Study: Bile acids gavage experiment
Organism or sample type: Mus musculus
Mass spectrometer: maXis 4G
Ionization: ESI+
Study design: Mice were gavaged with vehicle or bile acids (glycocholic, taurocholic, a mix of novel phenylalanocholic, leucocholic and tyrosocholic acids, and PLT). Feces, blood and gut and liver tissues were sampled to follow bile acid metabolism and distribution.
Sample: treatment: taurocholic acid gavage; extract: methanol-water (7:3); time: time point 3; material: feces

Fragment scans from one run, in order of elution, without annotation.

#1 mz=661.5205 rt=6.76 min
BEGIN PEAKS
m_z=279.2310 intensity=100
m_z=297.2410 intensity=26
m_z=280.2331 intensity=21
m_z=261.2200 intensity=19
m_z=223.1656 intensity=7
m_z=159.1179 intensity=6
m_z=298.2366 intensity=5
m_z=329.2692 intensity=5
m_z=109.1067 intensity=5
m_z=243.2097 intensity=5
m_z=393.2586 intensity=5
m_z=123.1206 intensity=4
m_z=262.2252 intensity=4
END PEAKS

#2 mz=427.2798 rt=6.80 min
BEGIN PEAKS
m_z=427.2778 intensity=100
m_z=353.1999 intensity=12
m_z=149.0992 intensity=11
m_z=184.0696 intensity=8
m_z=228.9737 intensity=8
m_z=335.2116 intensity=7
m_z=337.2048 intensity=7
m_z=199.9892 intensity=5
m_z=203.1337 intensity=5
m_z=117.0297 intensity=5
m_z=145.1043 intensity=5
m_z=166.1005 intensity=5
m_z=141.0647 intensity=5
m_z=232.0556 intensity=5
m_z=85.0334 intensity=5
m_z=160.1208 intensity=5
m_z=313.2744 intensity=5
m_z=425.2842 intensity=5
m_z=191.1044 intensity=5
m_z=189.1281 intensity=4
m_z=290.8767 intensity=4
m_z=325.2396 intensity=4
m_z=175.1073 intensity=4
m_z=225.1452 intensity=4
m_z=280.9731 intensity=4
m_z=367.1613 intensity=4
m_z=227.1403 intensity=4
m_z=370.1480 intensity=4
END PEAKS

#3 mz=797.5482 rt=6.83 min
BEGIN PEAKS
m_z=393.2599 intensity=100
m_z=394.2653 intensity=18
m_z=395.2143 intensity=13
m_z=427.2816 intensity=10
m_z=391.2419 intensity=6
END PEAKS

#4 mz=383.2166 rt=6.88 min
BEGIN PEAKS
m_z=337.2038 intensity=100
m_z=355.2158 intensity=63
m_z=338.2034 intensity=29
m_z=319.1940 intensity=23
m_z=353.1967 intensity=13
m_z=161.1376 intensity=8
m_z=191.0697 intensity=7
m_z=259.1187 intensity=7
m_z=356.2141 intensity=6
m_z=335.1872 intensity=5
m_z=159.1160 intensity=5
m_z=222.0822 intensity=5
m_z=320.2017 intensity=5
m_z=339.2132 intensity=5
m_z=133.1100 intensity=4
m_z=184.0699 intensity=4
m_z=67.9734 intensity=4
m_z=291.2033 intensity=4
m_z=337.1384 intensity=4
m_z=149.1295 intensity=4
m_z=381.1986 intensity=4
END PEAKS

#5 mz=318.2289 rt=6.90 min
BEGIN PEAKS
m_z=95.0918 intensity=100
m_z=147.1137 intensity=61
m_z=109.1049 intensity=58
m_z=107.0886 intensity=56
m_z=193.1560 intensity=53
m_z=281.2499 intensity=52
m_z=175.1446 intensity=50
m_z=79.0589 intensity=46
m_z=139.1514 intensity=46
m_z=105.0719 intensity=44
m_z=205.1347 intensity=41
m_z=167.1445 intensity=39
m_z=297.0956 intensity=38
m_z=97.1092 intensity=38
m_z=151.1115 intensity=38
m_z=163.1423 intensity=37
m_z=133.0721 intensity=36
m_z=235.1757 intensity=36
m_z=112.0898 intensity=35
m_z=120.0910 intensity=35
m_z=161.1325 intensity=35
m_z=281.1907 intensity=34
m_z=235.9789 intensity=33
m_z=189.1417 intensity=32
m_z=208.0451 intensity=32
m_z=310.1775 intensity=32
m_z=289.1689 intensity=31
m_z=271.1742 intensity=31
END PEAKS

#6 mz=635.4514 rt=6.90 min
BEGIN PEAKS
m_z=355.2136 intensity=100
m_z=337.2039 intensity=61
m_z=356.2135 intensity=16
m_z=338.2067 intensity=13
END PEAKS

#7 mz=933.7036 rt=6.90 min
BEGIN PEAKS
m_z=635.4524 intensity=100
m_z=355.2141 intensity=89
m_z=337.2032 intensity=46
m_z=636.4541 intensity=40
m_z=356.2122 intensity=19
m_z=338.2030 intensity=14
m_z=637.4532 intensity=9
m_z=339.2009 intensity=5
m_z=638.4609 intensity=4
END PEAKS

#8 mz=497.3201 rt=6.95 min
BEGIN PEAKS
m_z=497.3203 intensity=100
m_z=184.0739 intensity=44
m_z=185.0764 intensity=3
m_z=355.2110 intensity=3
m_z=104.1109 intensity=3
m_z=319.1933 intensity=3
m_z=478.5589 intensity=3
m_z=197.0862 intensity=3
m_z=432.1987 intensity=3
m_z=343.2338 intensity=2
m_z=335.1779 intensity=2
m_z=240.0900 intensity=2
m_z=456.1530 intensity=2
m_z=233.1860 intensity=2
m_z=273.1765 intensity=2
m_z=281.1425 intensity=2
m_z=353.2180 intensity=2
m_z=282.1416 intensity=2
m_z=391.1675 intensity=2
m_z=163.0050 intensity=2
m_z=181.0204 intensity=2
m_z=125.0027 intensity=2
m_z=207.1092 intensity=2
m_z=176.0949 intensity=2
m_z=333.2770 intensity=2
m_z=350.2117 intensity=2
m_z=173.0778 intensity=2
m_z=236.1185 intensity=2
END PEAKS

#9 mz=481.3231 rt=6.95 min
BEGIN PEAKS
m_z=317.2446 intensity=100
m_z=187.0366 intensity=47
m_z=481.3231 intensity=43
m_z=318.2456 intensity=20
m_z=181.0268 intensity=9
m_z=355.2119 intensity=8
m_z=479.3177 intensity=7
m_z=131.0844 intensity=7
m_z=184.0737 intensity=6
m_z=188.0439 intensity=6
m_z=224.0943 intensity=6
m_z=333.2262 intensity=5
m_z=165.0537 intensity=5
m_z=215.1843 intensity=5
m_z=104.1169 intensity=5
m_z=252.0810 intensity=5
m_z=206.1183 intensity=5
m_z=186.9973 intensity=5
m_z=335.1887 intensity=5
m_z=177.1169 intensity=5
m_z=351.1933 intensity=5
m_z=251.1616 intensity=5
m_z=205.1178 intensity=5
m_z=116.0735 intensity=4
m_z=308.2613 intensity=4
m_z=319.1961 intensity=4
m_z=356.2237 intensity=4
m_z=228.0683 intensity=4
END PEAKS

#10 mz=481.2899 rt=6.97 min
BEGIN PEAKS
m_z=317.2424 intensity=100
m_z=187.0375 intensity=49
m_z=318.2450 intensity=32
m_z=184.0727 intensity=17
m_z=201.1655 intensity=11
m_z=310.1383 intensity=8
m_z=318.2163 intensity=8
m_z=190.9728 intensity=8
m_z=126.0933 intensity=8
m_z=479.2770 intensity=8
m_z=128.0339 intensity=7
m_z=353.1977 intensity=7
m_z=137.0667 intensity=7
m_z=356.2099 intensity=7
m_z=163.1130 intensity=7
m_z=134.0640 intensity=7
m_z=151.0753 intensity=7
m_z=211.1001 intensity=7
m_z=125.0040 intensity=7
m_z=169.1423 intensity=7
m_z=329.9713 intensity=7
m_z=93.0593 intensity=6
m_z=224.0938 intensity=6
m_z=235.1689 intensity=6
m_z=159.1140 intensity=6
m_z=162.9916 intensity=6
m_z=329.2311 intensity=6
m_z=251.1184 intensity=6
END PEAKS

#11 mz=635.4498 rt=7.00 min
BEGIN PEAKS
m_z=355.2150 intensity=100
m_z=337.2024 intensity=42
m_z=356.2166 intensity=15
m_z=373.2247 intensity=13
m_z=261.1023 intensity=9
m_z=338.2046 intensity=7
m_z=357.2230 intensity=5
END PEAKS

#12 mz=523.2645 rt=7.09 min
BEGIN PEAKS
m_z=184.0741 intensity=100
m_z=523.2691 intensity=14
m_z=104.1095 intensity=11
m_z=125.0000 intensity=6
m_z=479.3068 intensity=5
m_z=131.0828 intensity=4
END PEAKS

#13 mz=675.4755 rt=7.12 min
BEGIN PEAKS
m_z=349.2323 intensity=100
m_z=350.2377 intensity=32
m_z=351.2491 intensity=28
m_z=347.2267 intensity=7
m_z=536.2604 intensity=7
m_z=305.2753 intensity=6
m_z=511.9666 intensity=6
m_z=347.2560 intensity=6
m_z=278.2166 intensity=6
m_z=211.1059 intensity=6
m_z=457.3325 intensity=6
m_z=333.9494 intensity=6
m_z=542.2411 intensity=6
m_z=383.2187 intensity=5
m_z=656.4340 intensity=5
m_z=348.2357 intensity=5
m_z=559.2796 intensity=5
m_z=351.1454 intensity=5
m_z=297.2293 intensity=5
m_z=514.4447 intensity=5
m_z=200.0341 intensity=5
m_z=353.2712 intensity=5
m_z=102.0533 intensity=5
m_z=133.0911 intensity=5
m_z=293.2141 intensity=5
m_z=151.0494 intensity=5
m_z=145.1174 intensity=5
m_z=673.3813 intensity=5
END PEAKS

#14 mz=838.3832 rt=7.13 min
BEGIN PEAKS
m_z=838.3868 intensity=100
m_z=429.2878 intensity=7
m_z=527.2657 intensity=7
m_z=465.2911 intensity=7
m_z=371.2986 intensity=6
m_z=349.2341 intensity=5
m_z=541.3451 intensity=5
m_z=416.8558 intensity=5
m_z=123.0463 intensity=4
m_z=512.2628 intensity=4
m_z=405.2672 intensity=4
m_z=149.1328 intensity=4
m_z=216.0608 intensity=4
m_z=679.4731 intensity=4
m_z=177.0611 intensity=4
m_z=539.2775 intensity=4
m_z=189.1594 intensity=4
m_z=387.9509 intensity=4
m_z=500.7493 intensity=4
m_z=209.1562 intensity=4
m_z=360.1943 intensity=4
m_z=511.1986 intensity=3
m_z=285.2183 intensity=3
m_z=430.2840 intensity=3
m_z=177.1669 intensity=3
m_z=235.1522 intensity=3
m_z=396.2210 intensity=3
m_z=485.3289 intensity=3
END PEAKS

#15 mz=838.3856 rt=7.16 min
BEGIN PEAKS
m_z=429.2953 intensity=100
m_z=430.3007 intensity=39
m_z=447.3076 intensity=19
m_z=838.3896 intensity=15
m_z=371.2902 intensity=14
m_z=431.2984 intensity=8
m_z=429.2336 intensity=6
m_z=175.0958 intensity=5
m_z=448.2988 intensity=4
m_z=393.2535 intensity=4
END PEAKS

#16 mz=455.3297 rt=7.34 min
BEGIN PEAKS
m_z=455.3293 intensity=100
m_z=115.0406 intensity=44
m_z=152.0875 intensity=12
m_z=408.7495 intensity=8
m_z=187.0181 intensity=7
m_z=183.0305 intensity=7
m_z=414.2836 intensity=7
m_z=287.2026 intensity=7
m_z=317.1804 intensity=7
m_z=144.0038 intensity=7
m_z=158.0439 intensity=7
m_z=107.0867 intensity=7
m_z=229.1196 intensity=7
m_z=100.9944 intensity=6
m_z=163.1539 intensity=6
m_z=312.8299 intensity=6
m_z=153.1329 intensity=6
m_z=453.2819 intensity=6
m_z=333.1560 intensity=6
m_z=435.2413 intensity=6
m_z=170.0175 intensity=6
m_z=203.1846 intensity=6
m_z=322.0236 intensity=6
m_z=408.2112 intensity=6
m_z=209.1326 intensity=6
m_z=287.1170 intensity=6
m_z=191.1066 intensity=5
m_z=208.9612 intensity=5
END PEAKS

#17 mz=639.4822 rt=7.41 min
BEGIN PEAKS
m_z=357.2289 intensity=100
m_z=375.2394 intensity=52
m_z=339.2195 intensity=42
m_z=358.2328 intensity=18
m_z=376.2423 intensity=13
m_z=639.4816 intensity=12
m_z=340.2237 intensity=10
m_z=321.2059 intensity=6
END PEAKS

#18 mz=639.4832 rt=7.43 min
BEGIN PEAKS
m_z=357.2284 intensity=100
m_z=375.2410 intensity=48
m_z=339.2185 intensity=47
m_z=358.2297 intensity=21
m_z=639.4818 intensity=20
m_z=376.2446 intensity=9
m_z=340.2243 intensity=7
m_z=355.2160 intensity=4
END PEAKS

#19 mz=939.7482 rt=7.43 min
BEGIN PEAKS
m_z=639.4838 intensity=100
m_z=640.4847 intensity=35
m_z=357.2280 intensity=17
m_z=641.4849 intensity=6
m_z=345.2370 intensity=5
m_z=639.3855 intensity=4
m_z=375.2400 intensity=4
END PEAKS

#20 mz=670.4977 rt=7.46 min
BEGIN PEAKS
m_z=347.2172 intensity=100
m_z=346.2692 intensity=99
m_z=348.2186 intensity=37
m_z=347.2723 intensity=28
m_z=349.2328 intensity=21
m_z=345.2343 intensity=9
m_z=350.2342 intensity=6
m_z=351.2462 intensity=5
END PEAKS

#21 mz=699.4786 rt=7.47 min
BEGIN PEAKS
m_z=346.2714 intensity=100
m_z=347.2199 intensity=66
m_z=375.2498 intensity=33
m_z=697.5206 intensity=33
m_z=348.2197 intensity=24
m_z=347.2735 intensity=19
m_z=357.2320 intensity=13
m_z=348.2773 intensity=12
m_z=197.0741 intensity=11
m_z=376.2491 intensity=10
m_z=179.1040 intensity=9
m_z=349.2301 intensity=8
m_z=696.5069 intensity=8
m_z=89.0677 intensity=8
m_z=346.2054 intensity=7
m_z=351.2481 intensity=7
m_z=361.0931 intensity=7
m_z=238.0829 intensity=7
m_z=209.1170 intensity=7
m_z=307.1661 intensity=7
m_z=230.1311 intensity=7
m_z=352.1829 intensity=6
m_z=181.0015 intensity=6
m_z=340.8993 intensity=6
m_z=255.0928 intensity=6
m_z=604.3897 intensity=6
m_z=392.8296 intensity=6
m_z=418.2020 intensity=6
END PEAKS

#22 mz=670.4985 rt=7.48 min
BEGIN PEAKS
m_z=346.2714 intensity=100
m_z=347.2180 intensity=32
m_z=347.2731 intensity=22
m_z=349.2262 intensity=16
m_z=348.2195 intensity=9
m_z=183.1449 intensity=6
m_z=345.2363 intensity=6
m_z=333.2294 intensity=5
m_z=305.0865 intensity=4
m_z=225.1481 intensity=4
m_z=107.0917 intensity=4
END PEAKS

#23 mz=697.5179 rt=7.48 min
BEGIN PEAKS
m_z=697.5150 intensity=100
m_z=346.2675 intensity=43
m_z=375.2460 intensity=24
m_z=347.2741 intensity=13
m_z=347.2169 intensity=11
m_z=694.4376 intensity=9
m_z=194.0928 intensity=5
m_z=376.1883 intensity=5
m_z=695.2737 intensity=5
m_z=496.2753 intensity=5
m_z=695.5120 intensity=5
m_z=240.0358 intensity=5
m_z=249.0448 intensity=5
m_z=377.2712 intensity=5
m_z=223.0934 intensity=5
m_z=321.2009 intensity=5
m_z=695.3862 intensity=5
m_z=432.1479 intensity=5
m_z=695.3345 intensity=5
m_z=211.0953 intensity=4
m_z=683.3595 intensity=4
m_z=181.0542 intensity=4
m_z=695.4638 intensity=4
m_z=247.1775 intensity=4
m_z=109.0980 intensity=4
m_z=231.1263 intensity=4
m_z=249.2216 intensity=4
m_z=339.2306 intensity=4
END PEAKS

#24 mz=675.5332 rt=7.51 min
BEGIN PEAKS
m_z=279.2310 intensity=100
m_z=261.2204 intensity=30
m_z=280.2342 intensity=27
m_z=297.2389 intensity=16
m_z=346.2665 intensity=12
m_z=293.2456 intensity=10
m_z=329.2643 intensity=10
m_z=137.1367 intensity=10
m_z=161.1300 intensity=9
m_z=243.2089 intensity=8
m_z=262.2235 intensity=7
m_z=95.0915 intensity=6
m_z=223.1693 intensity=6
m_z=349.2287 intensity=6
m_z=109.1074 intensity=6
m_z=311.2569 intensity=6
m_z=193.1617 intensity=5
m_z=375.2395 intensity=5
m_z=187.1466 intensity=5
m_z=163.1117 intensity=5
m_z=163.1512 intensity=5
m_z=197.1573 intensity=5
m_z=93.0749 intensity=4
m_z=173.1237 intensity=4
m_z=191.1294 intensity=4
END PEAKS

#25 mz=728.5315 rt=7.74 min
BEGIN PEAKS
m_z=377.2634 intensity=100
m_z=374.2556 intensity=47
m_z=374.7576 intensity=22
m_z=378.2669 intensity=13
m_z=375.2587 intensity=6
END PEAKS

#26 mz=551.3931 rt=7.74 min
BEGIN PEAKS
m_z=374.2555 intensity=100
m_z=374.7573 intensity=53
m_z=337.2038 intensity=26
m_z=243.1416 intensity=23
m_z=197.1205 intensity=20
m_z=375.2614 intensity=18
m_z=206.1245 intensity=14
m_z=393.2274 intensity=8
m_z=167.0246 intensity=7
m_z=338.2047 intensity=7
m_z=263.2350 intensity=7
m_z=337.2703 intensity=6
m_z=131.0038 intensity=5
m_z=149.0151 intensity=5
END PEAKS

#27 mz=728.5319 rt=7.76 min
BEGIN PEAKS
m_z=377.2635 intensity=100
m_z=374.2559 intensity=49
m_z=374.7572 intensity=23
m_z=378.2668 intensity=13
m_z=375.2584 intensity=7
END PEAKS

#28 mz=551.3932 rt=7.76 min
BEGIN PEAKS
m_z=374.2559 intensity=100
m_z=374.7579 intensity=50
m_z=243.1424 intensity=33
m_z=337.2029 intensity=31
m_z=197.1207 intensity=20
m_z=375.2631 intensity=14
m_z=393.2302 intensity=12
m_z=206.1243 intensity=11
m_z=263.2357 intensity=10
m_z=338.2072 intensity=7
m_z=149.0139 intensity=6
m_z=355.2142 intensity=5
m_z=376.2509 intensity=5
m_z=131.0035 intensity=5
m_z=167.0234 intensity=5
m_z=337.2745 intensity=4
END PEAKS

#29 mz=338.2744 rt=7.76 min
BEGIN PEAKS
m_z=95.0891 intensity=100
m_z=109.1068 intensity=66
m_z=91.0593 intensity=59
m_z=81.0747 intensity=51
m_z=105.0728 intensity=37
m_z=119.0874 intensity=26
m_z=107.0891 intensity=25
m_z=77.0446 intensity=17
m_z=103.0608 intensity=16
m_z=82.0773 intensity=16
m_z=133.1028 intensity=14
m_z=135.1204 intensity=13
m_z=79.0582 intensity=12
m_z=93.0765 intensity=11
m_z=263.2357 intensity=9
m_z=123.0832 intensity=8
m_z=110.1134 intensity=7
m_z=111.1120 intensity=7
m_z=149.1424 intensity=7
m_z=120.0979 intensity=7
m_z=176.1532 intensity=7
m_z=94.0776 intensity=7
m_z=137.1388 intensity=7
m_z=147.1156 intensity=7
m_z=177.1579 intensity=7
m_z=92.0618 intensity=7
m_z=264.2445 intensity=7
m_z=175.1486 intensity=6
END PEAKS

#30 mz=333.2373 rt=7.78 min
BEGIN PEAKS
m_z=91.0585 intensity=100
m_z=240.2671 intensity=62
m_z=92.0630 intensity=11
m_z=241.2718 intensity=9
END PEAKS
